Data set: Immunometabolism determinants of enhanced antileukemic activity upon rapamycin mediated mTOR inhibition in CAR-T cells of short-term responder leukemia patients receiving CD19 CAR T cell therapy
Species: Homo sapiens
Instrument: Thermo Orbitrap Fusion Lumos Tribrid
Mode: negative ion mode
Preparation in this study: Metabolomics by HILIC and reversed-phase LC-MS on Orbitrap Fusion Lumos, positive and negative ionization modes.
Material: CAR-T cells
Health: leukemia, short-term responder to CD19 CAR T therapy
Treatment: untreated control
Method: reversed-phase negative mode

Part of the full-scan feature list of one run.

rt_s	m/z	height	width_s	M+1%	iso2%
959	525.037	2.6e5	7	-	-
959	423.027	2.6e5	38	-	-
959	224.998	2.4e5	9	-	-
959	675.046	2.1e5	4	-	-
959	583.039	5.0e5	138	-	-
959	131.035	4.2e5	115	-	-
959	127.001	3.8e5	55	-	-
959	159.007	3.5e5	78	-	-
959	389.023	3.1e5	100	-	-
959	130.929	2.8e5	38	-	-
959	287.032	2.3e5	20	-	-
960	142.929	5.7e5	51	-	-
960	355.158	3.6e5	3	-	-
960	146.922	3.2e5	38	-	-
960	306.983	3.2e5	61	-	-
960	406.020	2.6e5	43	-	-
960	541.050	2.4e5	5	-	-
960	368.981	2.3e5	6	-	-
961	133.924	6.2e5	56	-	-
961	509.044	3.3e5	98	-	-
961	191.014	3.0e5	73	-	-
961	587.036	2.4e5	10	-	-
961	581.045	2.4e5	9	-	-
961	297.153	2.1e5	12	-	-
962	395.033	2.6e5	49	-	-
962	297.017	2.5e5	6	-	-
962	341.022	2.2e5	20	-	-
962	221.004	3.2e5	104	-	-
962	313.239	3.1e5	5	-	-
962	375.026	2.7e5	87	-	-
962	465.055	2.6e5	93	-	-
963	363.027	3.5e5	112	-	-
963	265.010	3.5e5	130	-	-
963	173.003	3.3e5	114	-	-
963	439.379	2.8e5	2	-	-
963	591.009	2.7e5	6	-	-
963	142.993	2.2e5	17	-	-
963	275.012	2.2e5	3	-	-
964	589.012	2.0e5	11	-	-
965	599.035	2.9e5	66	-	-
965	593.025	2.5e5	7	-	-
965	689.025	2.2e5	3	-	-
965	319.039	1.9e5	6	-	-
966	185.003	2.0e5	5	-	-
966	212.998	2.9e5	92	-	-
966	625.012	2.5e5	16	-	-
967	285.016	2.9e5	84	-	-
967	597.056	2.7e5	7	-	-
967	164.997	2.6e5	73	-	-
967	579.008	2.5e5	7	-	-
967	645.020	2.3e5	12	-	-
968	176.998	5.9e5	97	-	-
968	243.006	2.7e5	15	-	-
968	224.997	2.4e5	15	-	-
968	531.047	2.0e5	10	-	-
969	551.033	6.6e5	144	-	-
969	226.995	6.3e5	96	-	-
969	443.034	3.0e5	29	-	-
969	621.038	2.7e5	4	-	-
969	609.018	2.7e5	7	-	-
969	441.037	2.6e5	17	-	-
969	515.034	2.5e5	7	-	-
969	575.035	2.4e5	6	-	-
969	541.050	2.4e5	12	-	-
969	421.030	2.6e5	18	-	-
971	615.008	4.1e5	42	-	-
971	725.041	3.0e5	23	-	-
971	575.053	2.9e5	8	-	-
971	521.044	2.5e5	9	-	-
971	295.019	2.0e5	5	-	-
971	290.988	5.4e5	93	-	-
971	533.042	5.3e5	205	-	-
971	152.997	4.8e5	115	-	-
971	366.983	4.4e5	101	-	-
971	257.004	3.6e5	113	-	-
971	599.015	3.2e5	25	-	-
971	747.044	3.2e5	11	-	-
971	605.026	3.1e5	15	-	-
971	675.046	2.9e5	12	-	-
971	562.995	2.7e5	5	-	-
971	571.041	2.5e5	36	-	-
971	334.977	2.4e5	8	-	-
972	697.047	2.8e5	3	-	-
972	142.993	2.7e5	10	-	-
975	286.976	2.1e5	3	-	-
977	632.999	2.2e5	6	-	-
977	356.979	1.8e5	3	-	-
977	761.024	2.9e5	11	-	-
978	474.983	2.3e5	7	-	-
980	359.013	4.6e5	83	-	-
980	651.027	4.3e5	106	-	-
980	591.573	3.4e5	13	-	-
980	503.034	2.1e5	6	-	-
980	374.014	2.1e5	3	-	-
980	338.989	6.6e5	96	-	-
980	270.981	4.2e5	88	-	-
980	639.029	2.8e5	9	-	-
980	595.002	2.3e5	5	-	-
980	441.037	2.3e5	9	-	-
980	259.119	2.3e5	4	-	-
980	530.989	2.2e5	15	-	-
980	423.027	2.2e5	5	-	-
980	341.022	1.9e5	11	-	-
981	591.028	2.8e5	40	-	-
981	581.044	2.5e5	9	-	-
981	438.027	2.4e5	4	-	-
982	313.079	5.1e5	4	-	-
982	165.041	5.0e5	5	-	-
982	655.160	4.4e5	4	60	-
982	683.032	3.6e5	98	-	-
982	693.036	3.5e5	119	-	-
983	254.986	6.1e5	98	-	-
983	154.993	3.0e5	103	-	-
983	392.004	3.0e5	24	-	-
983	562.995	2.3e5	6	-	-
983	515.034	2.2e5	6	-	-
984	665.042	2.5e5	9	-	-
984	236.979	2.3e5	3	-	-
984	575.035	2.3e5	4	-	-
985	309.174	5.2e5	18	-	-
985	525.037	2.3e5	9	-	-
986	481.426	2.5e5	3	-	-
986	486.983	2.4e5	10	-	-
986	375.026	2.2e5	7	-	-
986	484.012	2.1e5	8	-	-
987	572.998	3.9e5	80	-	-
987	238.072	3.5e5	10	-	-
987	244.985	4.5e5	88	-	-
987	553.032	1.9e5	5	-	-
988	282.981	4.0e5	76	-	-
988	497.421	2.7e5	8	-	-
988	687.008	2.7e5	4	-	-
988	395.033	2.2e5	21	-	-
988	171.007	2.1e5	7	-	-
989	276.991	6.7e5	96	-	-
989	170.987	6.5e5	110	-	-
989	565.011	6.4e5	99	-	-
989	258.981	4.5e5	48	-	-
989	245.003	3.6e5	109	-	-
989	631.003	1.9e5	6	-	-
990	218.988	4.1e5	102	-	-
990	605.026	2.7e5	6	-	-
990	689.025	2.7e5	4	-	-
990	438.984	2.1e5	4	-	-
990	162.982	3.1e5	34	-	-
990	243.006	2.4e5	9	-	-
990	423.026	2.3e5	7	-	-
991	665.005	2.9e5	27	-	-
991	130.993	4.6e5	86	-	-
991	595.022	4.5e5	58	-	-
991	526.996	3.6e5	77	-	-
991	191.014	2.2e5	6	-	-
992	340.985	4.9e5	65	-	-
992	516.993	4.4e5	57	-	-
992	448.987	4.0e5	61	-	-
992	192.989	4.0e5	66	-	-
992	617.025	3.9e5	96	-	-
992	729.018	3.9e5	43	-	-
992	297.153	3.9e5	34	-	-
992	422.991	3.7e5	89	-	-
992	328.986	3.6e5	75	-	-
992	504.993	3.0e5	40	-	-
992	320.980	2.7e5	38	-	-
992	142.993	2.7e5	20	-	-
992	574.996	2.4e5	6	-	-
992	236.979	2.3e5	6	-	-
992	194.988	4.7e5	69	-	-
992	146.987	4.3e5	101	-	-
992	180.989	3.3e5	37	-	-
992	571.041	3.3e5	16	-	-
992	378.983	3.2e5	57	-	-
992	508.986	3.0e5	39	-	-
992	639.028	2.8e5	8	-	-
992	164.997	2.7e5	18	-	-
992	466.021	2.3e5	4	-	-
992	553.031	2.2e5	4	-	-
992	285.016	2.1e5	6	-	-
993	697.011	3.1e5	5	-	-
993	490.996	5.9e5	78	-	-
993	400.988	4.6e5	60	-	-
993	256.985	4.3e5	105	-	-
993	533.024	4.1e5	83	-	-
993	599.015	3.4e5	24	-	-
993	557.006	3.3e5	90	-	-
993	584.999	2.9e5	4	-	-
994	398.990	6.6e5	60	-	-
994	420.993	6.4e5	49	-	-
994	465.000	6.3e5	78	-	-
994	478.996	6.1e5	66	-	-
994	278.987	5.4e5	77	-	-
994	619.021	5.2e5	99	-	-
994	541.013	5.2e5	83	-	-
994	475.002	5.1e5	88	-	-
994	310.995	5.0e5	92	-	-
994	557.025	5.0e5	75	-	-
994	545.005	4.9e5	70	-	-
994	316.986	4.7e5	85	-	-
994	402.984	4.5e5	34	-	-
994	575.015	4.5e5	92	-	-
994	548.999	4.2e5	54	-	-
994	538.996	4.2e5	56	-	-
994	535.002	4.1e5	77	-	-
994	571.002	4.1e5	77	-	-
994	414.984	4.1e5	33	-	-
994	637.011	3.9e5	85	-	-
994	607.022	3.8e5	77	-	-
994	426.984	3.7e5	60	-	-
994	128.997	3.5e5	116	-	-
994	536.999	3.4e5	45	-	-
994	579.009	3.4e5	41	-	-
994	494.990	3.3e5	62	-	-
994	635.015	3.2e5	42	-	-
994	593.025	3.2e5	28	-	-
994	368.981	3.1e5	45	-	-
994	595.001	3.0e5	13	-	-
994	330.982	3.0e5	50	-	-
994	496.987	3.0e5	46	-	-
994	208.984	2.8e5	49	-	-
994	474.984	2.4e5	13	-	-
995	559.041	4.1e5	39	-	-
995	679.021	4.0e5	81	-	-
995	647.015	4.0e5	95	-	-
995	701.023	3.3e5	63	-	-
995	591.009	3.3e5	44	-	-
995	569.005	2.9e5	10	-	-
995	390.984	2.6e5	22	-	-
995	243.006	2.5e5	3	-	-
995	396.993	6.6e5	77	-	-
995	625.012	3.1e5	14	-	-
995	467.410	2.9e5	4	-	-
995	525.055	2.5e5	9	-	-
996	543.009	5.5e5	76	-	-
996	603.009	4.1e5	54	-	-
996	605.005	3.8e5	83	-	-
996	551.015	3.8e5	42	-	-
996	613.013	3.7e5	63	-	-
996	470.990	3.5e5	56	-	-
996	307.019	3.4e5	124	-	-
996	391.020	3.0e5	122	-	-
996	394.977	2.6e5	4	-	-
996	523.040	2.6e5	5	-	-
996	266.987	6.6e5	64	-	-
996	495.028	6.6e5	95	-	-
996	511.002	6.2e5	60	-	-
996	348.992	6.1e5	101	-	-
996	360.992	5.8e5	74	-	-
996	314.988	5.6e5	89	-	-
996	577.032	5.3e5	91	-	-
996	442.996	5.1e5	73	-	-
996	519.009	4.9e5	66	-	-
996	410.990	4.7e5	57	-	-
996	528.993	3.5e5	59	-	-
996	562.995	3.2e5	15	-	-
996	456.017	3.0e5	25	-	-
996	463.040	2.8e5	37	-	-
996	452.981	2.7e5	4	-	-
996	393.172	2.6e5	9	-	-
996	531.046	2.6e5	13	-	-
996	542.990	2.3e5	11	-	-
996	466.021	2.2e5	3	-	-
997	563.015	6.8e5	77	-	-
997	345.016	6.5e5	78	-	-
997	318.982	6.5e5	52	-	-
997	394.996	6.1e5	86	-	-
997	456.993	5.8e5	60	-	-
997	356.979	4.0e5	29	-	-
997	643.040	3.0e5	19	-	-
997	424.011	2.8e5	35	-	-
997	327.025	2.5e5	5	-	-
997	292.985	6.3e5	58	-	-
997	432.994	5.9e5	77	-	-
997	629.024	5.5e5	104	-	-
997	444.994	4.6e5	84	-	-
997	581.006	4.2e5	56	-	-
997	605.026	3.3e5	13	-	-
997	667.022	2.8e5	8	-	-
998	322.977	4.9e5	39	-	-
998	342.983	4.5e5	74	-	-
998	482.990	4.1e5	32	-	-
998	559.003	4.1e5	58	-	-
998	266.151	3.9e5	34	-	-
998	200.998	3.4e5	96	-	-
998	340.203	3.3e5	25	-	-
998	733.028	3.1e5	54	-	-
998	375.026	3.0e5	11	-	-
998	450.984	3.0e5	38	-	-
998	462.984	2.4e5	6	-	-
998	503.034	2.4e5	13	-	-
998	565.031	2.3e5	8	-	-
999	555.008	6.1e5	89	-	-
999	425.005	6.1e5	88	-	-
999	583.021	2.7e5	5	-	-
999	525.018	6.1e5	37	-	-
999	488.999	6.0e5	85	-	-
999	446.990	5.3e5	59	-	-
999	304.985	4.4e5	69	-	-
999	577.011	3.8e5	99	-	-
999	506.990	3.6e5	63	-	-
999	571.022	3.4e5	89	-	-
999	412.987	3.4e5	92	-	-
999	593.006	3.3e5	31	-	-
999	460.987	3.0e5	35	-	-
999	591.028	3.0e5	16	-	-
999	530.989	2.7e5	18	-	-
999	427.040	2.4e5	5	-	-
1000	569.024	6.5e5	125	-	-
1000	535.022	6.2e5	85	-	-
1000	467.034	6.1e5	88	-	-
1000	477.000	5.5e5	78	-	-
1000	404.999	5.4e5	96	-	-
1000	547.002	4.0e5	74	-	-
1000	379.156	3.3e5	16	-	-
1000	589.012	3.0e5	16	-	-
1000	511.040	6.3e5	35	-	-
1000	387.007	6.2e5	89	-	-
1000	512.999	5.5e5	37	-	-
1000	250.995	4.5e5	100	-	-
1000	540.993	3.5e5	62	-	-
1000	657.018	3.0e5	3	-	-
1000	369.035	2.4e5	11	-	-
1000	395.033	2.1e5	8	-	-
1001	597.018	5.7e5	103	-	-
1001	404.981	5.0e5	31	-	-
1001	711.027	4.1e5	99	-	-
1001	392.981	3.2e5	29	-	-
1001	523.040	2.6e5	14	-	-
1001	475.021	6.6e5	94	-	-
1001	388.986	4.6e5	35	-	-
1001	669.017	4.1e5	95	-	-
1001	627.029	3.9e5	34	-	-
1001	743.032	3.0e5	15	-	-
1001	416.981	2.9e5	30	-	-
1001	665.041	2.6e5	11	-	-
1002	436.987	6.8e5	37	-	-
1002	567.028	5.0e5	76	-	-
1002	362.989	4.5e5	68	-	-
1002	423.027	2.6e5	14	-	-
1002	545.025	6.6e5	74	-	-
1002	527.015	6.6e5	94	-	-
1002	372.992	6.5e5	56	-	-
1002	312.991	6.4e5	35	-	-
1002	434.990	6.4e5	58	-	-
1002	521.006	6.2e5	76	-	-
1002	517.031	6.1e5	91	-	-
1002	480.993	5.7e5	41	-	-
1002	344.979	5.7e5	25	-	-
1002	553.012	5.5e5	65	-	-
1002	509.006	5.2e5	88	-	-
1002	573.019	4.9e5	72	-	-
1002	611.034	4.7e5	101	-	-
1002	458.990	4.7e5	36	-	-
1002	527.034	4.7e5	90	-	-
1002	550.996	4.7e5	73	-	-
1002	524.999	4.6e5	34	-	-
1002	424.987	4.5e5	51	-	-
1002	589.031	4.2e5	85	-	-
1002	518.989	4.2e5	60	-	-
1002	206.988	3.8e5	102	-	-
1002	701.022	3.7e5	11	-	-
1002	492.993	3.6e5	62	-	-
1002	593.044	3.6e5	67	-	-
1002	484.987	3.5e5	64	-	-
1002	493.049	3.4e5	14	-	-
1002	441.036	3.2e5	14	-	-
1002	486.983	3.1e5	14	-	-
1002	563.034	3.1e5	19	-	-
1002	372.974	3.1e5	10	-	-
1002	697.011	3.0e5	9	-	-
1002	433.030	2.9e5	117	-	-
1002	233.004	2.8e5	12	-	-
1002	229.009	2.8e5	15	-	-
1002	552.993	2.8e5	6	-	-
1002	761.022	2.7e5	5	-	-
1002	438.984	2.6e5	6	-	-
1002	462.984	2.5e5	4	-	-
1002	285.016	2.3e5	10	-	-
1003	384.935	6.8e5	16	-	-
1003	452.999	6.5e5	86	-	-
1003	483.045	5.8e5	95	-	-
1003	587.014	5.0e5	106	-	-
1003	599.035	4.1e5	34	-	-
1003	609.038	3.5e5	85	-	-
1003	212.998	2.9e5	6	-	-
1003	547.058	2.5e5	15	-	-
1003	515.033	2.4e5	6	-	-
1003	466.021	2.4e5	7	-	-
1004	477.018	6.7e5	96	-	-
1004	561.037	6.4e5	101	-	-
1004	523.002	6.0e5	94	-	-
1004	514.996	4.6e5	61	-	-
1004	560.999	3.7e5	61	-	-
1004	525.055	3.2e5	5	-	-
1004	443.033	3.0e5	33	-	-
1004	421.029	2.8e5	32	-	-
1004	569.005	2.7e5	5	-	-
1004	725.041	2.5e5	5	-	-
1004	145.051	2.4e5	71	-	-
1005	183.992	2.2e5	14	-	-
1006	383.189	4.6e5	6	-	-
1006	317.161	2.6e5	31	-	-
